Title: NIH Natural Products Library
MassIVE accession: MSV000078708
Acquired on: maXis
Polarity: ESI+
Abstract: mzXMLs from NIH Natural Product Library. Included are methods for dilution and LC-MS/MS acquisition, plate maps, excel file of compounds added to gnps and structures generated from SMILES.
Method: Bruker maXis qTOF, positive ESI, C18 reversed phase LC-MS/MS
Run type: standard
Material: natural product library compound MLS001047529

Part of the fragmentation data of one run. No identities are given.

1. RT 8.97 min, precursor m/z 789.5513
{"peaks": {"158.9673": 38, "226.9519": 60, "235.1070": 42, "243.9422": 49, "251.0890": 48, "279.0851": 38, "297.1038": 86, "729.5220": 37, "786.5692": 48, "789.5476": 100}}

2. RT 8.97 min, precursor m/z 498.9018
{"peaks": {"129.0882": 36, "208.0763": 49, "226.9522": 100, "282.3053": 30, "383.1376": 33, "440.2034": 31, "457.0523": 38, "460.2234": 32, "496.3175": 51, "497.2890": 39}}

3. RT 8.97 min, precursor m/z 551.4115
{"peaks": {"135.0091": 63, "139.0254": 59, "164.0790": 64, "244.9557": 65, "298.3474": 77, "299.3665": 59, "313.1944": 93, "369.2025": 85, "481.2692": 68, "551.4174": 100}}

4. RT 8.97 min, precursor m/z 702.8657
{"peaks": {"118.9738": 14, "158.9641": 38, "176.0291": 15, "194.1021": 16, "216.9211": 22, "226.9522": 100, "245.1271": 15, "362.9073": 14, "430.9158": 21, "669.4742": 19}}

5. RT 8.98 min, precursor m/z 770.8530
{"peaks": {"156.9933": 27, "158.9655": 82, "159.9699": 29, "226.9509": 100, "227.0764": 29, "227.9575": 27, "362.9150": 36, "477.3302": 28, "504.3173": 25, "531.3535": 25}}

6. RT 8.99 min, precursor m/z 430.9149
{"peaks": {"139.1192": 26, "158.9633": 56, "163.0887": 19, "310.6939": 19, "311.2932": 100, "342.1448": 25, "398.1597": 19, "398.3106": 20, "429.2646": 24, "429.3253": 33}}

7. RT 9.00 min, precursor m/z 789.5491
{"peaks": {"226.9543": 62, "279.0822": 43, "297.0922": 32, "362.9298": 30, "409.9252": 27, "617.4025": 28, "730.5455": 30, "786.5787": 27, "787.5728": 29, "789.5431": 100}}

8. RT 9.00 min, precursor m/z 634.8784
{"peaks": {"95.0908": 14, "144.9277": 16, "158.9654": 69, "183.9969": 15, "226.9503": 100, "227.9574": 14, "240.9599": 20, "250.1853": 15, "279.1073": 15, "631.4300": 15}}

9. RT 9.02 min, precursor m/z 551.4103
{"peaks": {"132.0808": 22, "184.1044": 20, "194.1182": 21, "283.2631": 27, "298.3484": 40, "313.1871": 28, "369.2032": 25, "461.2859": 20, "482.2682": 26, "551.4092": 100}}

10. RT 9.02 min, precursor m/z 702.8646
{"peaks": {"158.9631": 79, "216.9242": 25, "217.1177": 25, "226.9512": 100, "228.9635": 24, "273.1076": 26, "359.1449": 25, "362.9317": 26, "669.4723": 30, "699.4206": 25}}

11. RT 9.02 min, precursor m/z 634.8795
{"peaks": {"152.0744": 12, "158.9640": 39, "213.0575": 14, "226.8284": 11, "226.9520": 100, "411.1784": 12, "563.3610": 18, "598.4075": 11, "607.3405": 13, "632.4193": 11}}

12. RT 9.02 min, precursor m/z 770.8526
{"peaks": {"158.9639": 40, "159.0018": 12, "159.9695": 14, "191.0002": 13, "203.0790": 12, "226.9543": 100, "227.9500": 17, "265.9595": 24, "306.0031": 13, "362.9302": 34}}

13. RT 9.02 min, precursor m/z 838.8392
{"peaks": {"106.9231": 13, "129.9939": 12, "158.9656": 27, "226.9516": 100, "362.9291": 26, "430.9220": 20, "487.3648": 12, "498.9066": 11, "565.1386": 12, "687.3616": 12}}

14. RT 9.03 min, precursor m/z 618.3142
{"peaks": {"299.0252": 26, "315.0576": 100, "317.0582": 61, "333.0686": 97, "334.0692": 27, "335.0671": 68, "521.2258": 69, "522.2353": 38, "523.2264": 46, "524.2374": 24}}

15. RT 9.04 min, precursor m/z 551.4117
{"peaks": {"128.9496": 45, "154.0909": 51, "265.9610": 49, "298.3553": 91, "307.2081": 49, "369.2191": 90, "437.2372": 47, "464.2604": 48, "549.3829": 64, "551.4130": 100}}

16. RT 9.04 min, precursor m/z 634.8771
{"peaks": {"158.9631": 85, "170.9297": 16, "226.9519": 100, "250.1810": 16, "311.2855": 20, "325.2638": 18, "521.3179": 26, "539.3172": 17, "604.3312": 18, "632.9418": 21}}

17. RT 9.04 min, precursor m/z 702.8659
{"peaks": {"125.0003": 12, "135.0061": 14, "158.9637": 61, "179.1153": 14, "226.9514": 100, "227.9546": 14, "322.1607": 13, "339.7285": 15, "362.8863": 13, "376.1708": 20}}

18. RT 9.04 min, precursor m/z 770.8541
{"peaks": {"158.9644": 82, "226.9516": 100, "227.9488": 18, "252.8735": 19, "294.9410": 36, "362.9307": 41, "431.9305": 21, "498.9033": 24, "718.7895": 26, "734.5034": 19}}

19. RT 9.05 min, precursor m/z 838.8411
{"peaks": {"158.9628": 32, "160.9751": 20, "162.0602": 16, "226.9508": 100, "252.8735": 15, "265.9561": 22, "362.9234": 60, "420.8264": 15, "439.8880": 20, "498.8922": 17}}

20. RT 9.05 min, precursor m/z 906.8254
{"peaks": {"103.0545": 13, "158.9613": 41, "226.9522": 100, "242.9339": 13, "294.9423": 17, "301.2235": 12, "362.9312": 25, "430.9164": 29, "498.9355": 12, "805.5579": 12}}

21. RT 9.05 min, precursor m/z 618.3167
{"peaks": {"226.9558": 41, "299.0265": 36, "315.0573": 60, "317.0583": 52, "333.0639": 100, "335.0647": 56, "521.2158": 64, "522.2293": 54, "523.2216": 58, "615.5808": 47}}

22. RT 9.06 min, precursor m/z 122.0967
{"peaks": {"106.0661": 82, "107.0727": 100, "108.0766": 23}}

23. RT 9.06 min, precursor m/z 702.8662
{"peaks": {"140.9536": 11, "158.9641": 66, "169.9816": 11, "187.7763": 13, "226.8673": 11, "226.9520": 100, "227.9558": 18, "362.9380": 31, "375.1995": 11, "669.4586": 11}}

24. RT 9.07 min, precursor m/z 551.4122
{"peaks": {"113.1355": 71, "123.9347": 70, "128.9521": 67, "183.1039": 71, "334.0451": 70, "369.2068": 100, "480.6871": 89, "548.3524": 68, "549.3495": 75, "549.5067": 73}}

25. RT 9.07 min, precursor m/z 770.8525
{"peaks": {"129.9870": 7, "158.9632": 43, "226.9523": 100, "227.2782": 7, "237.0761": 8, "294.9386": 10, "306.8983": 7, "327.1121": 7, "362.9243": 17, "497.3718": 7}}

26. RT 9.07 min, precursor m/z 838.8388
{"peaks": {"96.0419": 14, "106.9519": 13, "158.9651": 45, "211.1299": 12, "226.9515": 100, "227.9598": 14, "362.9279": 36, "392.9376": 13, "430.9120": 23, "503.3224": 14}}

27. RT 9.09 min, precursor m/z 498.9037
{"peaks": {"122.0651": 29, "140.0429": 24, "144.9297": 31, "148.9028": 32, "158.9613": 90, "182.9665": 31, "226.9498": 100, "433.2145": 25, "480.3642": 29, "496.3956": 20}}

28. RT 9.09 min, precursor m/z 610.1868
{"peaks": {"149.0421": 69, "226.9529": 36, "266.9989": 42, "281.0475": 61, "285.0088": 85, "299.0579": 66, "344.9814": 37, "355.0717": 100, "356.0717": 49, "400.9838": 42}}

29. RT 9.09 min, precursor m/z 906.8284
{"peaks": {"158.9655": 33, "226.9508": 100, "227.9529": 23, "311.3014": 26, "362.9221": 22, "365.0984": 14, "367.1053": 15, "430.9166": 35, "527.8936": 13, "873.5884": 13}}

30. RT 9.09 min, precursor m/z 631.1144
{"peaks": {"158.9617": 56, "216.9211": 12, "217.0443": 13, "217.9424": 12, "226.9511": 100, "240.9561": 12, "297.2819": 18, "357.1536": 17, "473.1893": 12, "510.9432": 13}}

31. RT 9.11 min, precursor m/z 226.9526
{"peaks": {"115.9659": 41, "140.0658": 37, "140.1388": 44, "170.0871": 45, "181.0779": 53, "183.0902": 100, "196.1105": 41, "210.1214": 38, "211.1433": 39, "212.1278": 45}}

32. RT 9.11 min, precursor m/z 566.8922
{"peaks": {"123.1046": 15, "154.1176": 16, "158.9635": 57, "201.1172": 15, "226.9501": 100, "227.9526": 21, "541.6429": 18, "563.3776": 15, "564.3719": 21, "565.3864": 24}}

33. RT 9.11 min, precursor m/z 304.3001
{"peaks": {"156.0782": 28, "212.2390": 100, "213.2365": 25, "216.1323": 16, "229.9825": 4, "241.2270": 19, "257.2624": 38, "263.1374": 28, "290.1679": 24, "295.7482": 37}}

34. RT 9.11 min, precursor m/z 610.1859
{"peaks": {"149.0443": 74, "221.0805": 57, "267.0016": 61, "281.0480": 68, "282.2762": 55, "285.0089": 100, "299.0674": 81, "344.9795": 60, "355.0673": 74, "357.0629": 70}}

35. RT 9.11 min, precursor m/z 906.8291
{"peaks": {"158.9622": 25, "221.1795": 10, "226.9514": 100, "227.9496": 12, "270.8348": 11, "284.2685": 13, "358.7093": 12, "362.9276": 17, "430.9112": 34, "431.8985": 14}}

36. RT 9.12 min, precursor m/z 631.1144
{"peaks": {"135.0033": 31, "158.9632": 83, "220.1447": 28, "223.0601": 34, "226.9498": 100, "236.1565": 26, "361.2355": 26, "397.2319": 28, "411.1380": 28, "514.2888": 38}}

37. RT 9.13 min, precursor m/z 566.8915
{"peaks": {"155.1102": 17, "158.9638": 100, "180.0940": 19, "183.1490": 23, "226.9502": 65, "227.9576": 22, "228.9517": 18, "564.3627": 26, "565.1486": 17, "565.1606": 27}}

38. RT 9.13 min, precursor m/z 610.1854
{"peaks": {"147.0660": 52, "149.0417": 56, "266.9916": 53, "267.9987": 52, "281.0480": 100, "285.0069": 98, "344.9793": 46, "355.0705": 68, "357.0595": 48, "400.9796": 73}}

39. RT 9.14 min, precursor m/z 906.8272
{"peaks": {"158.9647": 26, "226.9524": 100, "242.9226": 10, "294.9378": 14, "308.9684": 13, "362.9307": 24, "430.9144": 22, "498.8967": 10, "537.3947": 11, "586.0546": 11}}

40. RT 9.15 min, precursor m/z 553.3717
{"peaks": {"128.9471": 43, "135.0082": 41, "145.9613": 40, "158.9669": 62, "298.3494": 100, "528.2760": 41, "550.6274": 84, "551.3593": 43, "551.4186": 54, "551.6254": 66}}

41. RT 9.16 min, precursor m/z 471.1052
{"peaks": {"116.0552": 100, "133.9787": 42, "146.0936": 42, "172.1128": 98, "173.1143": 37, "204.0863": 51, "215.0397": 37, "233.1872": 41, "268.1071": 36, "281.9023": 40}}

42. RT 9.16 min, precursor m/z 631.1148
{"peaks": {"125.0624": 25, "133.0956": 26, "158.9655": 73, "171.0179": 24, "226.9513": 100, "237.0784": 25, "542.9554": 31, "589.6254": 25, "625.4574": 31, "628.3527": 26}}

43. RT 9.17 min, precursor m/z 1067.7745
{"peaks": {"158.9652": 29, "369.1947": 20, "523.1149": 22, "537.3976": 100, "538.3987": 48, "551.4045": 60, "553.3680": 92, "554.3754": 30, "555.3818": 31, "556.8680": 22}}

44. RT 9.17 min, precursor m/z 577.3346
{"peaks": {"158.9585": 46, "191.0654": 40, "226.9500": 34, "240.9663": 37, "242.9606": 100, "326.3159": 33, "371.1541": 40, "409.1483": 50, "529.7913": 34, "575.4483": 36}}

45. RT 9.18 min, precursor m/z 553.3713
{"peaks": {"129.9866": 62, "254.2359": 48, "258.0934": 63, "343.2259": 52, "360.8617": 50, "403.2964": 53, "528.6365": 83, "550.6235": 55, "551.4019": 56, "551.6315": 100}}

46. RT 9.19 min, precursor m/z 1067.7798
{"peaks": {"158.9593": 34, "226.9482": 42, "308.8774": 28, "537.3883": 90, "539.3987": 55, "552.4012": 32, "553.3663": 100, "554.3715": 59, "555.3563": 38, "556.3505": 31}}

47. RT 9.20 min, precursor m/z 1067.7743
{"peaks": {"168.0488": 20, "195.8050": 24, "226.9516": 45, "265.9713": 23, "537.3927": 61, "538.3898": 25, "539.3935": 36, "551.4114": 67, "553.3633": 100, "554.3711": 65}}

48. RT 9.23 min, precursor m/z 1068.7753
{"peaks": {"226.9469": 28, "242.9284": 24, "313.1714": 21, "537.3986": 100, "538.4013": 86, "539.4043": 24, "551.4114": 40, "553.3668": 78, "554.3670": 51, "555.3704": 52}}

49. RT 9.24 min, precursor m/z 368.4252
{"peaks": {"164.1118": 26, "199.0786": 3, "268.2554": 25, "282.2811": 20, "284.2877": 28, "296.1508": 22, "324.3357": 28, "330.2479": 13, "368.4259": 100}}

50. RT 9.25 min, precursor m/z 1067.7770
{"peaks": {"226.9514": 22, "282.9637": 21, "405.8445": 20, "471.4250": 19, "537.3929": 58, "538.4042": 25, "551.4175": 20, "552.4236": 38, "553.3624": 100, "554.3689": 24}}

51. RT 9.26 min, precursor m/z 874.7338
{"peaks": {"197.1079": 19, "320.8647": 21, "346.0984": 23, "362.8736": 22, "400.8720": 23, "537.4042": 100, "538.3972": 52, "541.4191": 25, "562.3932": 23, "653.4207": 20}}

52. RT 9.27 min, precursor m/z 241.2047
{"peaks": {"123.1165": 100, "136.9514": 26, "148.9687": 27, "170.0857": 26, "197.1053": 24, "210.1309": 19, "211.1187": 30, "223.1240": 28, "227.8520": 26}}

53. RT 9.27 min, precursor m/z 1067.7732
{"peaks": {"313.1742": 22, "472.8309": 19, "492.7008": 20, "537.3964": 100, "538.4097": 33, "539.3910": 30, "551.4024": 35, "553.3749": 73, "554.3852": 32, "650.5906": 22}}

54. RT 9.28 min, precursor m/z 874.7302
{"peaks": {"199.0184": 14, "226.9355": 14, "238.0152": 18, "243.9503": 16, "352.8666": 19, "368.9769": 15, "537.3979": 100, "538.3875": 18, "539.3818": 17, "585.7589": 15}}

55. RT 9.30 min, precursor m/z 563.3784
{"peaks": {"111.0789": 28, "120.9835": 22, "122.1026": 28, "197.9807": 20, "283.2852": 37, "344.8073": 13, "431.1007": 13, "454.6927": 3, "563.3812": 100}}

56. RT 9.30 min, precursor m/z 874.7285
{"peaks": {"158.9717": 58, "369.2098": 39, "419.7545": 40, "448.7874": 48, "536.3692": 48, "537.4014": 100, "538.3965": 44, "539.3928": 44, "545.1721": 38, "810.9354": 40}}

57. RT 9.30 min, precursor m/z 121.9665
{"peaks": {"106.0681": 100, "107.0702": 55, "108.8686": 13, "120.0833": 37}}

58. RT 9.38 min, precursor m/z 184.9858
{"peaks": {"98.9620": 100, "100.9583": 47, "101.9446": 44, "114.9530": 59, "115.9650": 46, "125.1477": 43, "126.9701": 84, "128.9644": 64, "155.0640": 49, "171.0923": 49}}

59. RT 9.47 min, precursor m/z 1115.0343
{"peaks": {"158.9689": 20, "174.9763": 19, "178.0144": 22, "194.0345": 100, "195.0325": 33, "196.0332": 90, "197.0281": 23, "197.0852": 20, "204.0300": 17, "222.0277": 28}}

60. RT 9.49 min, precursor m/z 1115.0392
{"peaks": {"128.1037": 12, "176.0208": 10, "185.8856": 9, "192.0247": 12, "194.0358": 100, "195.0346": 15, "196.0341": 28, "202.0252": 10, "914.9562": 9, "1020.8474": 12}}

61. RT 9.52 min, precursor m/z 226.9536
{"peaks": {"98.9406": 45, "101.9493": 56, "115.9602": 57, "116.9561": 52, "117.9326": 100, "155.9748": 62, "163.9385": 54, "174.0513": 46, "177.8688": 45, "217.9193": 46}}

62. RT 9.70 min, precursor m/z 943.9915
{"peaks": {"158.9690": 39, "636.7136": 40, "665.2350": 38, "688.9951": 38, "705.7081": 36, "708.1846": 42, "717.1959": 46, "725.8243": 40, "803.8257": 40, "943.9864": 100}}

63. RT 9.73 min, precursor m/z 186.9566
{"peaks": {"100.9301": 100, "113.9614": 39, "115.9643": 34, "116.9286": 35, "118.9431": 38, "118.9669": 27, "135.9445": 36, "141.9786": 40, "145.9330": 41, "160.8996": 35}}

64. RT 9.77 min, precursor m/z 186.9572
{"peaks": {"95.0149": 42, "97.9708": 100, "100.9493": 48, "118.9434": 52, "124.0633": 46, "129.8941": 43, "132.9652": 44, "135.9446": 51, "143.8941": 45, "169.9193": 56}}

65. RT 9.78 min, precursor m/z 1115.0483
{"peaks": {"136.9675": 26, "192.0192": 22, "194.0344": 100, "195.0371": 71, "195.2262": 29, "196.0295": 51, "722.6434": 24, "921.9592": 22, "933.4222": 35, "948.6366": 22}}

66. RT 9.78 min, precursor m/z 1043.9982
{"peaks": {"122.9998": 64, "124.9949": 100, "141.0103": 37, "143.0049": 42, "493.1950": 35, "659.6367": 34, "772.5487": 47, "842.5741": 43, "927.1818": 33, "943.9958": 34}}

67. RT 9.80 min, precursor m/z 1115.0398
{"peaks": {"104.9523": 18, "114.8715": 15, "119.8802": 23, "171.1041": 24, "174.0298": 16, "194.0377": 100, "194.1261": 18, "195.0270": 22, "196.0330": 30, "550.0564": 21}}

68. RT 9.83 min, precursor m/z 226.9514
{"peaks": {"98.9365": 64, "100.9288": 54, "101.1121": 55, "105.9621": 47, "118.9418": 84, "120.9523": 65, "128.9520": 47, "156.9782": 53, "162.9306": 54, "167.9214": 100}}

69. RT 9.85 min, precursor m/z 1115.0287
{"peaks": {"162.9920": 19, "173.9910": 20, "182.0876": 23, "192.0222": 20, "194.0367": 100, "195.0347": 18, "196.0338": 84, "216.9831": 17, "863.5774": 21, "905.8480": 18}}

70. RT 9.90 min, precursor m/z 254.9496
{"peaks": {"132.9048": 36, "145.9450": 38, "167.9172": 30, "183.9084": 100, "184.9101": 62, "185.9264": 38, "195.9137": 46, "213.9270": 36, "244.9457": 38, "252.9563": 38}}
